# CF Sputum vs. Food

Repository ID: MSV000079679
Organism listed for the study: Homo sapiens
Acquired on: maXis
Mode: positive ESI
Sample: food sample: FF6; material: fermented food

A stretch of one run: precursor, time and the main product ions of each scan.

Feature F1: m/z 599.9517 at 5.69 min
- 543.912=334
- 542.912=612
- 541.997=163
- 541.918=588
- 540.913=999
- 539.919=598
- 538.917=770
- 538.814=140
- 513.178=124
- 474.171=149
- 461.956=135
- 459.961=126
- 424.396=133
- 382.033=152
- 381.028=189
- 380.015=161
- 362.240=133
- 357.049=131
- 356.954=138
- 355.943=303
- 354.948=355
- 352.949=420
- 352.321=147
- 345.234=131
- 338.230=138
- 325.276=128
- 321.220=128
- 319.210=135
- 309.204=142
- 256.016=126
- 229.120=163
- 211.072=124
- 207.149=126
- 168.977=128
- 142.943=138
- 119.085=131

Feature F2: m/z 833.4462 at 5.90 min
- 787.076=52
- 744.340=54
- 657.251=56
- 573.096=61
- 561.228=50
- 554.912=47
- 549.204=63
- 537.099=54
- 453.301=69
- 441.883=49
- 439.198=98
- 439.158=48
- 438.261=48
- 438.198=439
- 437.295=50
- 437.195=999
- 437.153=54
- 436.526=58
- 431.160=48
- 420.230=58
- 419.241=135
- 416.210=49
- 415.209=53
- 348.018=47
- 340.014=52
- 323.019=62
- 304.278=47
- 303.997=53
- 292.821=54
- 283.016=66
- 274.282=78
- 260.104=45
- 224.019=58
- 184.067=52
- 139.148=84
- 97.122=88

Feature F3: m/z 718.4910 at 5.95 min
- 699.225=52
- 621.556=55
- 590.138=53
- 585.078=59
- 579.533=59
- 577.525=60
- 535.847=62
- 531.054=52
- 518.998=58
- 464.813=56
- 439.159=56
- 438.863=58
- 438.191=101
- 437.189=107
- 433.156=58
- 419.224=57
- 417.862=58
- 409.344=55
- 406.193=61
- 385.995=57
- 367.103=81
- 340.853=52
- 306.292=54
- 305.354=58
- 305.288=403
- 304.346=78
- 304.284=999
- 295.982=67
- 282.270=65
- 260.030=55
- 256.271=74
- 200.039=69
- 184.067=53
- 142.934=54
- 137.131=60
- 98.102=62

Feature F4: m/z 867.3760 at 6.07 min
- 743.836=93
- 732.441=71
- 680.787=90
- 671.005=69
- 667.014=74
- 623.019=69
- 617.242=68
- 605.552=83
- 604.542=185
- 603.534=189
- 591.679=65
- 490.847=71
- 455.167=133
- 454.173=228
- 453.275=78
- 453.168=999
- 439.202=65
- 438.210=108
- 437.194=254
- 430.199=72
- 427.018=78
- 410.185=76
- 337.274=65
- 337.237=68
- 335.211=67
- 317.052=72
- 311.182=64
- 299.256=68
- 295.206=65
- 237.151=81
- 221.139=68
- 162.054=75
- 159.087=76
- 135.113=67
- 120.076=68
- 111.114=69

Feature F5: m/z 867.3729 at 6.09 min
- 805.603=70
- 709.088=79
- 707.268=68
- 658.086=72
- 607.547=63
- 606.548=70
- 605.561=146
- 604.541=126
- 603.533=150
- 580.514=68
- 578.949=91
- 537.399=63
- 492.332=82
- 455.245=69
- 455.163=91
- 454.232=83
- 454.169=264
- 453.223=60
- 453.168=999
- 445.086=68
- 438.197=91
- 437.265=72
- 437.191=313
- 416.222=70
- 385.163=66
- 381.229=66
- 341.301=64
- 327.093=82
- 316.963=77
- 301.048=83
- 297.136=60
- 294.142=80
- 264.925=60
- 147.073=68
- 135.005=88
- 120.082=74

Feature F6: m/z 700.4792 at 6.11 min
- 643.074=52
- 636.076=55
- 611.355=50
- 608.841=49
- 604.562=50
- 589.693=76
- 587.046=51
- 574.019=50
- 521.986=49
- 499.939=49
- 438.205=70
- 437.194=109
- 415.083=60
- 408.966=48
- 405.224=57
- 394.346=58
- 393.310=59
- 356.911=55
- 335.222=51
- 329.218=58
- 329.049=58
- 289.294=59
- 288.289=349
- 287.279=278
- 286.311=84
- 286.273=999
- 284.271=49
- 279.196=59
- 271.105=64
- 270.273=57
- 269.278=51
- 268.307=66
- 268.261=450
- 232.003=49
- 219.054=69
- 171.077=51

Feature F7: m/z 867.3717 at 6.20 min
- 455.170=114
- 454.171=309
- 453.168=999
- 437.192=57

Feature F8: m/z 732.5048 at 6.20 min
- 591.525=52
- 438.196=60
- 437.193=298
- 415.213=49
- 320.306=51
- 319.303=332
- 318.300=999
- 317.324=256
- 317.234=47
- 316.362=94
- 316.321=918
- 308.247=44
- 301.292=62
- 300.288=141
- 283.284=55
- 282.279=95
- 252.268=48
- 184.076=93
- 121.102=43

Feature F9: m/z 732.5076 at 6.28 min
- 679.325=55
- 668.376=53
- 614.731=58
- 605.143=58
- 512.560=53
- 505.880=59
- 445.278=64
- 438.197=72
- 437.192=172
- 424.249=54
- 423.238=65
- 412.164=63
- 381.035=75
- 354.777=57
- 341.297=70
- 338.271=64
- 321.245=65
- 319.305=305
- 318.341=55
- 318.299=999
- 317.325=109
- 316.322=226
- 315.305=58
- 315.196=75
- 304.156=57
- 278.871=60
- 269.027=61
- 238.223=61
- 235.238=53
- 204.088=64
- 184.072=65
- 135.007=52
- 123.114=60
- 117.087=54
- 115.033=55
- 109.097=56

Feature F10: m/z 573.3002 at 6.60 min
- 530.229=74
- 496.447=74
- 454.266=81
- 437.185=76
- 394.200=69
- 352.948=78
- 350.860=71
- 335.070=113
- 317.094=85
- 316.319=86
- 315.272=72
- 314.318=76
- 314.278=252
- 313.273=999
- 313.174=83
- 311.158=72
- 302.353=72
- 302.307=173
- 295.965=86
- 295.008=67
- 287.215=81
- 287.165=78
- 284.298=98
- 282.270=72
- 274.269=84
- 272.296=104
- 261.040=75
- 258.280=80
- 257.248=69
- 239.238=67
- 219.095=86
- 155.010=132
- 135.084=69
- 109.026=80
- 98.983=147
- 95.082=74

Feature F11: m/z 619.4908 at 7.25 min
- 617.318=59
- 617.242=63
- 570.927=85
- 505.237=59
- 433.462=90
- 423.181=63
- 395.405=64
- 392.316=66
- 387.253=59
- 367.103=78
- 349.131=61
- 347.172=69
- 339.236=69
- 337.212=59
- 335.214=72
- 328.327=61
- 323.255=110
- 323.194=108
- 322.246=175
- 321.240=999
- 320.263=81
- 319.224=90
- 317.207=177
- 302.941=85
- 294.207=106
- 293.212=121
- 259.082=74
- 239.151=60
- 227.195=71
- 203.109=64
- 177.114=102
- 148.041=71
- 147.876=70
- 147.005=70
- 124.113=61
- 124.080=66

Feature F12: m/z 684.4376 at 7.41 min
- 684.435=999
- 661.921=94
- 638.223=106
- 551.031=96
- 532.341=110
- 526.276=148
- 503.308=135
- 483.161=88
- 467.280=103
- 443.250=100
- 418.114=96
- 416.692=88
- 405.328=105
- 405.068=88
- 400.281=100
- 400.110=100
- 399.196=88
- 391.214=101
- 390.300=177
- 369.193=100
- 342.157=101
- 341.298=152
- 334.207=91
- 302.145=88
- 301.137=88
- 299.061=94
- 293.212=165
- 292.239=88
- 279.233=113
- 272.251=94
- 222.139=98
- 191.102=96
- 160.076=94
- 133.090=88
- 129.103=116
- 127.150=91

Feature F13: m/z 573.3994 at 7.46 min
- 375.244=97
- 321.247=100
- 320.284=97
- 319.226=103
- 306.856=101
- 302.143=106
- 301.169=98
- 301.141=547
- 297.240=122
- 296.202=92
- 293.244=92
- 293.212=220
- 293.167=155
- 292.232=95
- 283.263=101
- 279.157=201
- 277.212=128
- 272.271=94
- 271.157=98
- 269.148=90
- 247.206=138
- 240.271=89
- 209.115=103
- 206.092=100
- 205.084=265
- 191.143=94
- 184.086=92
- 175.146=101
- 167.039=101
- 165.090=87
- 151.106=87
- 151.033=106
- 149.023=999
- 133.085=130
- 121.065=92
- 104.106=98

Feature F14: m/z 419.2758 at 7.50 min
- 419.279=999
- 389.306=58
- 375.253=107
- 361.148=61
- 347.258=67
- 333.163=68
- 315.232=66
- 301.144=71
- 298.213=76
- 293.134=112
- 280.304=58
- 279.180=61
- 278.211=68
- 273.007=76
- 270.276=112
- 264.269=66
- 255.143=76
- 210.095=58
- 196.103=71
- 180.888=65
- 175.075=71
- 171.062=71
- 166.131=69
- 164.091=63
- 149.049=56
- 142.948=77
- 142.061=78
- 132.104=90
- 130.096=63
- 122.077=61
- 121.063=63
- 112.048=56
- 111.045=90
- 107.051=94
- 97.097=60
- 83.089=89

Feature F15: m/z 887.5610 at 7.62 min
- 885.539=180
- 885.419=133
- 884.604=144
- 852.531=121
- 704.660=128
- 703.638=121
- 633.246=137
- 630.547=383
- 629.552=265
- 628.672=142
- 628.537=457
- 627.990=125
- 627.790=154
- 627.535=999
- 586.342=125
- 543.349=128
- 537.347=142
- 516.179=149
- 495.096=161
- 484.332=128
- 453.211=121
- 441.331=161
- 367.301=137
- 361.268=130
- 341.308=360
- 301.158=168
- 287.241=133
- 284.015=147
- 283.018=542
- 275.191=187
- 267.271=180
- 249.195=166
- 240.955=151
- 217.046=121
- 149.134=170
- 133.106=149

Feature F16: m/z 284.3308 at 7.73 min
- 284.331=999
- 282.808=55
- 282.708=60
- 282.310=52
- 271.167=56
- 268.180=59
- 256.096=90
- 241.091=50
- 240.231=145
- 225.133=76
- 222.032=54
- 215.182=74
- 213.128=56
- 211.119=51
- 203.106=59
- 188.066=71
- 186.061=57
- 181.123=61
- 164.042=85
- 159.112=68
- 155.064=52
- 141.079=77
- 136.118=52
- 130.078=71
- 125.134=68
- 123.122=94
- 121.065=61
- 109.064=72
- 107.084=91
- 105.067=74
- 98.067=52
- 97.069=102
- 96.089=94
- 95.084=77
- 94.073=76
- 93.071=91

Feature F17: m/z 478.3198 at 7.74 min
- 478.320=999
- 476.353=91
- 475.354=99
- 449.282=98
- 423.301=93
- 405.372=78
- 399.319=166
- 341.301=83
- 331.972=75
- 325.166=106
- 319.223=85
- 307.243=110
- 306.097=75
- 295.213=86
- 284.261=114
- 279.189=91
- 270.245=86
- 261.102=80
- 259.232=85
- 249.142=75
- 246.242=91
- 243.086=99
- 242.281=86
- 241.116=85
- 238.957=101
- 228.137=122
- 223.133=93
- 186.090=85
- 184.070=91
- 171.126=90
- 153.087=86
- 149.017=91
- 142.946=83
- 125.082=122
- 105.950=94
- 86.092=94

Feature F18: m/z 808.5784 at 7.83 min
- 791.678=66
- 753.522=59
- 751.528=92
- 749.514=77
- 695.425=73
- 690.631=62
- 629.531=61
- 619.546=61
- 570.833=61
- 552.508=64
- 551.506=172
- 541.300=78
- 539.249=60
- 533.425=69
- 491.222=66
- 483.804=80
- 476.968=88
- 471.255=82
- 437.224=64
- 378.185=62
- 351.273=66
- 343.227=105
- 339.277=62
- 334.891=83
- 333.241=61
- 333.158=71
- 319.289=57
- 307.184=67
- 263.178=69
- 239.243=63
- 206.123=68
- 185.079=75
- 184.074=999
- 170.926=92
- 155.012=71
- 86.093=64

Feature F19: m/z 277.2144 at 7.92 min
- 250.113=86
- 245.105=105
- 244.113=107
- 209.105=114
- 206.109=116
- 201.047=123
- 200.089=93
- 192.934=88
- 192.109=175
- 188.083=109
- 187.145=142
- 183.020=114
- 178.078=114
- 174.098=133
- 162.133=121
- 159.115=72
- 155.079=102
- 152.186=58
- 151.011=54
- 150.028=130
- 149.024=999
- 148.954=54
- 148.840=105
- 147.115=128
- 142.130=133
- 137.097=107
- 122.029=135
- 121.035=272
- 120.083=116
- 107.060=130
- 95.084=158
- 93.031=109
- 85.026=144

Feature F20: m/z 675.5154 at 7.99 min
- 631.362=60
- 602.359=63
- 518.493=100
- 501.126=62
- 481.393=64
- 406.313=63
- 405.328=62
- 392.314=62
- 380.232=70
- 379.300=82
- 379.249=70
- 377.266=375
- 376.326=72
- 376.248=149
- 363.278=72
- 350.270=80
- 349.271=69
- 349.233=75
- 347.251=125
- 324.239=73
- 324.010=62
- 322.244=260
- 322.044=66
- 321.278=105
- 321.240=999
- 321.123=59
- 319.224=149
- 268.177=58
- 264.265=108
- 261.188=60
- 220.132=60
- 202.037=59
- 192.241=60
- 185.074=77
- 184.073=400
- 124.999=62

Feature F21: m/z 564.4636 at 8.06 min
- 564.460=999
- 562.514=133
- 562.366=138
- 414.343=135
- 350.098=198
- 338.143=154
- 335.225=130
- 323.220=128
- 321.205=376
- 313.388=142
- 312.267=150
- 289.855=157
- 271.283=256
- 270.310=133
- 270.278=676
- 267.128=142
- 266.172=157
- 266.117=135
- 264.265=224
- 264.175=135
- 253.105=152
- 221.118=154
- 220.174=133
- 219.178=145
- 209.091=128
- 208.069=145
- 203.177=150
- 178.060=159
- 165.052=138
- 164.919=152
- 162.883=138
- 150.024=135
- 149.027=154
- 127.040=150
- 111.087=162
- 89.078=138

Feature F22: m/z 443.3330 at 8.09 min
- 443.332=999
- 441.269=135
- 398.351=126
- 397.122=105
- 395.217=140
- 344.290=110
- 321.309=107
- 315.274=107
- 295.155=140
- 291.176=128
- 273.184=133
- 262.137=168
- 257.191=110
- 243.176=121
- 240.265=119
- 215.952=110
- 207.146=131
- 198.005=119
- 197.078=107
- 193.058=107
- 184.070=105
- 183.951=128
- 139.070=161
- 135.117=154
- 135.079=110
- 134.996=103
- 134.069=107
- 124.989=110
- 124.086=133
- 121.067=154
- 119.087=124
- 118.082=128
- 110.065=147
- 99.079=117
- 79.053=114
- 60.977=121

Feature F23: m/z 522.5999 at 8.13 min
- 522.597=999
- 507.372=98
- 480.261=98
- 455.412=102
- 399.301=102
- 398.078=100
- 362.347=115
- 345.217=124
- 321.247=100
- 310.139=100
- 307.195=105
- 303.204=98
- 298.316=113
- 288.291=102
- 284.292=105
- 282.234=111
- 271.282=148
- 270.282=185
- 265.291=130
- 264.270=366
- 239.062=100
- 233.155=200
- 223.092=115
- 221.228=111
- 221.145=133
- 199.098=144
- 186.074=117
- 184.075=292
- 184.022=102
- 177.114=109
- 167.071=154
- 149.103=100
- 125.065=98
- 111.075=109
- 107.045=100
- 97.109=141

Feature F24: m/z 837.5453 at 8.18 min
- 798.504=102
- 758.321=115
- 696.672=104
- 671.128=107
- 640.636=107
- 619.546=134
- 580.624=104
- 579.534=374
- 578.519=542
- 577.518=999
- 536.307=134
- 531.241=104
- 518.124=115
- 515.261=151
- 489.328=104
- 475.380=121
- 471.242=105
- 461.288=136
- 453.212=111
- 426.746=107
- 390.299=140
- 341.305=192
- 305.253=104
- 284.010=107
- 277.972=105
- 264.260=176
- 239.237=161
- 208.002=148
- 184.073=403
- 146.979=125
- 139.108=127
- 132.106=115
- 127.058=127
- 124.998=100
- 109.026=105
- 96.960=107

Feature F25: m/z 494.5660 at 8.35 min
- 494.565=999
- 447.209=80
- 418.231=84
- 383.160=96
- 367.239=77
- 338.194=76
- 336.357=62
- 321.227=67
- 315.118=59
- 293.208=56
- 292.198=61
- 291.227=59
- 281.963=57
- 280.319=56
- 269.053=88
- 259.943=68
- 257.267=82
- 242.281=62
- 240.095=83
- 238.094=62
- 233.154=115
- 231.010=68
- 225.132=57
- 218.154=70
- 211.116=84
- 210.100=64
- 209.110=62
- 185.073=69
- 180.994=64
- 169.084=77
- 167.090=76
- 150.104=99
- 140.068=70
- 139.114=74
- 135.120=77
- 120.080=76

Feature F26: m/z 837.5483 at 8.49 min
- 833.411=124
- 741.552=231
- 735.359=133
- 715.209=138
- 683.596=124
- 680.455=146
- 631.501=138
- 630.553=127
- 602.578=124
- 579.523=360
- 578.524=628
- 577.517=999
- 575.568=142
- 525.384=151
- 467.963=122
- 369.124=124
- 366.139=260
- 342.319=142
- 316.213=122
- 305.980=144
- 303.987=189
- 299.343=127
- 290.356=122
- 283.012=122
- 273.154=124
- 239.236=124
- 237.221=153
- 208.002=155
- 204.086=195
- 184.072=875
- 181.129=144
- 133.081=127
- 126.054=149
- 109.099=138
- 104.107=133
- 86.094=129

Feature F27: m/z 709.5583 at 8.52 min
- 381.286=52
- 380.339=47
- 380.285=175
- 379.280=830
- 355.274=69
- 354.271=222
- 353.266=999
- 352.250=56
- 351.250=350
- 305.250=67

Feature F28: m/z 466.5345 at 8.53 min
- 466.534=999
- 452.353=60
- 420.275=75
- 418.313=72
- 407.348=63
- 377.339=81
- 360.291=68
- 353.281=186
- 322.351=68
- 300.069=95
- 280.260=67
- 262.250=61
- 257.249=93
- 255.133=67
- 235.162=93
- 228.949=85
- 223.151=61
- 215.129=59
- 212.238=84
- 208.000=67
- 202.127=73
- 201.041=88
- 198.179=78
- 195.124=72
- 191.069=80
- 184.075=80
- 183.098=68
- 129.053=94
- 128.082=72
- 126.056=64
- 123.117=76
- 121.077=77
- 119.048=59
- 107.086=71
- 102.003=58
- 84.084=89

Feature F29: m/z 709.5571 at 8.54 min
- 380.285=208
- 379.281=948
- 377.273=51
- 355.273=46
- 354.271=143
- 353.267=999
- 352.255=85
- 351.252=224

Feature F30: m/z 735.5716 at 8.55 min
- 735.578=42
- 405.295=48
- 381.288=42
- 380.284=278
- 379.282=999
- 313.276=41
- 244.156=46
- 185.075=85
- 184.073=755

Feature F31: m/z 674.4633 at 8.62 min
- 672.405=63
- 671.543=60
- 583.363=91
- 547.326=61
- 545.313=137
- 529.313=71
- 528.304=142
- 527.301=337
- 490.250=80
- 489.250=315
- 473.248=69
- 471.237=452
- 458.318=75
- 434.287=59
- 434.188=199
- 433.239=83
- 433.184=451
- 415.177=298
- 394.326=62
- 345.279=66
- 344.303=59
- 324.192=271
- 323.186=969
- 321.241=71
- 309.170=59
- 295.149=66
- 269.129=79
- 268.128=145
- 267.123=999
- 266.270=65
- 264.265=85
- 219.173=216
- 185.074=62
- 184.073=224
- 149.059=130
- 83.049=61

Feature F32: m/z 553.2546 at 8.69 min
- 553.257=999
- 551.630=126
- 550.628=93
- 511.508=60
- 471.372=200
- 419.180=131
- 381.230=55
- 369.339=56
- 349.176=71
- 341.195=50
- 320.822=52
- 311.292=72
- 298.317=59
- 294.210=59
- 286.313=52
- 281.183=58
- 273.306=65
- 271.280=69
- 270.282=167
- 264.267=81
- 256.255=53
- 241.110=53
- 219.151=59
- 203.075=63
- 200.109=55
- 187.038=64
- 181.086=60
- 173.134=67
- 168.061=62
- 157.048=60
- 149.124=55
- 127.051=71
- 121.095=60
- 109.074=67
- 98.986=67
- 91.057=57

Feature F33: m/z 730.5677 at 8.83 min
- 730.562=124
- 728.455=43
- 726.567=45
- 713.545=85
- 667.485=98
- 631.557=45
- 592.537=76
- 589.553=63
- 543.487=96
- 399.292=57
- 377.299=43
- 376.251=44
- 329.085=41
- 327.204=59
- 300.303=63
- 299.293=58
- 184.074=999
- 177.112=85
- 155.176=41
- 133.087=105
- 93.085=51
- 89.060=66
- 52.023=43

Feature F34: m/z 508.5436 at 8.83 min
- 508.544=999
- 505.519=70
- 505.347=61
- 492.555=162
- 477.902=78
- 445.325=73
- 436.314=64
- 417.257=60
- 410.439=80
- 408.183=69
- 362.214=75
- 340.354=73
- 340.116=66
- 337.274=67
- 313.019=68
- 286.311=61
- 282.274=62
- 265.187=62
- 265.129=60
- 264.780=75
- 256.300=80
- 256.264=67
- 254.283=92
- 245.133=74
- 244.138=63
- 235.150=64
- 225.168=81
- 224.248=63
- 223.168=60
- 184.950=64
- 184.072=61
- 179.072=71
- 171.024=63
- 151.099=68
- 113.076=83
- 113.061=69

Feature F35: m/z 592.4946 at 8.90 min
- 592.493=999
- 590.411=104
- 590.358=201
- 557.415=116
- 530.365=124
- 504.389=92
- 494.385=94
- 492.363=104
- 480.238=121
- 416.307=92
- 375.295=99
- 369.350=94
- 340.355=94
- 321.206=114
- 313.297=95
- 306.223=99
- 299.314=116
- 298.889=126
- 298.307=493
- 295.152=109
- 287.195=126
- 285.308=119
- 281.140=99
- 281.096=94
- 280.158=106
- 248.064=141
- 247.251=124
- 247.129=97
- 239.997=92
- 234.227=107
- 219.173=210
- 184.079=131
- 175.104=94
- 129.089=111
- 128.145=92
- 101.084=102

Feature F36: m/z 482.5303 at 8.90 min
- 482.528=999
- 480.541=167
- 478.367=119
- 466.369=125
- 451.373=114
- 389.353=125
- 315.189=114
- 298.275=162
- 286.313=112
- 282.319=158
- 278.284=112
- 268.307=130
- 264.274=136
- 258.277=112
- 255.296=108
- 254.282=110
- 243.093=110
- 240.262=127
- 217.202=125
- 200.112=125
- 197.033=116
- 190.122=125
- 184.071=233
- 180.137=119
- 169.041=140
- 145.098=125
- 141.075=130
- 137.131=132
- 135.116=110
- 125.098=136
- 121.101=132
- 121.065=156
- 120.085=130
- 116.069=130
- 101.070=134
- 93.071=171

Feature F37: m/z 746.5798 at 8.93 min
- 746.590=48
- 742.557=42
- 666.471=49
- 648.469=64
- 606.553=97
- 605.548=247
- 604.534=74
- 604.452=46
- 603.536=104
- 602.518=59
- 601.515=126
- 436.318=41
- 435.316=52
- 381.171=41
- 265.259=66
- 252.268=56
- 185.076=66
- 184.073=999

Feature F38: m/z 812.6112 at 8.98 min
- 812.611=42
- 810.603=100
- 809.571=49
- 752.528=40
- 751.526=79
- 629.560=57
- 628.542=53
- 627.529=105
- 606.552=49
- 605.544=63
- 560.487=43
- 551.504=63
- 341.302=46
- 273.138=46
- 185.074=195
- 184.074=999
- 146.982=115
- 124.998=77
- 87.102=42
- 55.947=45

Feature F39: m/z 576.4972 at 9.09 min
- 576.500=999
- 574.438=50
- 316.331=53
- 316.308=44
- 306.223=33
- 300.315=54
- 299.316=235
- 298.356=37
- 298.311=814
- 282.227=36
- 238.997=35
- 220.181=40
- 219.216=36
- 219.174=382
- 184.072=124
- 159.112=35
- 104.106=40
- 89.079=33
- 88.073=43
- 87.046=33

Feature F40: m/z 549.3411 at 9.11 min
- 549.342=999
- 546.445=241
- 546.367=173
- 502.382=124
- 490.307=199
- 489.321=354
- 487.374=184
- 469.379=142
- 459.450=135
- 439.217=120
- 437.270=133
- 437.221=319
- 377.192=250
- 376.058=120
- 325.099=122
- 304.233=129
- 300.276=144
- 296.328=120
- 279.156=133
- 270.279=233
- 266.068=120
- 254.286=124
- 251.265=146
- 242.241=133
- 233.027=142
- 225.074=151
- 219.175=248
- 213.096=133
- 207.060=120
- 204.147=140
- 179.093=142
- 161.104=153
- 150.872=162
- 146.098=146
- 118.089=137
- 111.129=173
